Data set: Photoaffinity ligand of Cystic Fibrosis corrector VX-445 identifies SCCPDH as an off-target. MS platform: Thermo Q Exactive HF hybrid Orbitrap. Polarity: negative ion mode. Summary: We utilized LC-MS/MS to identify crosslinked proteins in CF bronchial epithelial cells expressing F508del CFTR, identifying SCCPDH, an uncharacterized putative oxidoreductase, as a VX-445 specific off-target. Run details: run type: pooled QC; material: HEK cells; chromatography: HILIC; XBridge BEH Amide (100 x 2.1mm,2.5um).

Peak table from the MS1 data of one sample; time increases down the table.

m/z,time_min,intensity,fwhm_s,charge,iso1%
223.798,0.02,1.2e5,1,-,-
161.884,0.02,5.1e4,2,-,-
236.759,0.02,1.5e5,1,-,-
207.918,0.02,1.2e5,5,-,-
159.886,0.02,8.3e4,2,-,-
221.800,0.02,8.2e4,1,-,-
225.796,0.02,6.2e4,2,-,-
147.938,0.03,4.1e4,6,-,-
353.849,0.03,9.6e4,3,-,-
307.856,0.03,7.6e4,4,-,-
586.692,0.03,4.9e4,6,-,-
340.853,0.03,4.3e4,5,-,-
632.695,0.03,2.7e4,6,-,-
334.864,0.04,1.8e5,4,-,-
554.719,0.04,1.1e5,4,-,-
480.794,0.04,6.2e4,4,-,-
483.791,0.04,5.1e4,4,-,-
324.835,0.04,3.4e4,3,-,-
338.859,0.04,1.4e5,4,-,-
328.827,0.04,7.5e4,4,-,-
481.792,0.04,4.6e4,3,-,-
700.651,0.04,3.6e4,3,-,-
310.859,0.04,2.8e4,4,-,-
335.862,0.04,1.1e5,4,-,-
126.880,0.05,8.6e4,10,-,-
308.864,0.05,8.0e4,4,-,-
732.623,0.05,4.7e4,4,-,-
316.801,0.05,4.6e4,4,-,-
484.790,0.05,7.9e4,4,-,-
476.776,0.05,4.6e4,6,-,-
654.680,0.05,3.5e4,10,-,-
630.723,0.05,3.3e4,2,-,-
106.041,0.05,1.9e5,1,-,-
123.901,0.06,5.8e4,5,-,-
102.948,0.11,1.9e5,9,-,-
106.040,0.15,1.8e5,0,-,-
106.041,0.16,8.7e4,1,-,-
106.041,0.18,2.3e5,1,-,-
106.040,0.22,1.5e5,1,-,-
106.041,0.23,2.2e5,1,-,-
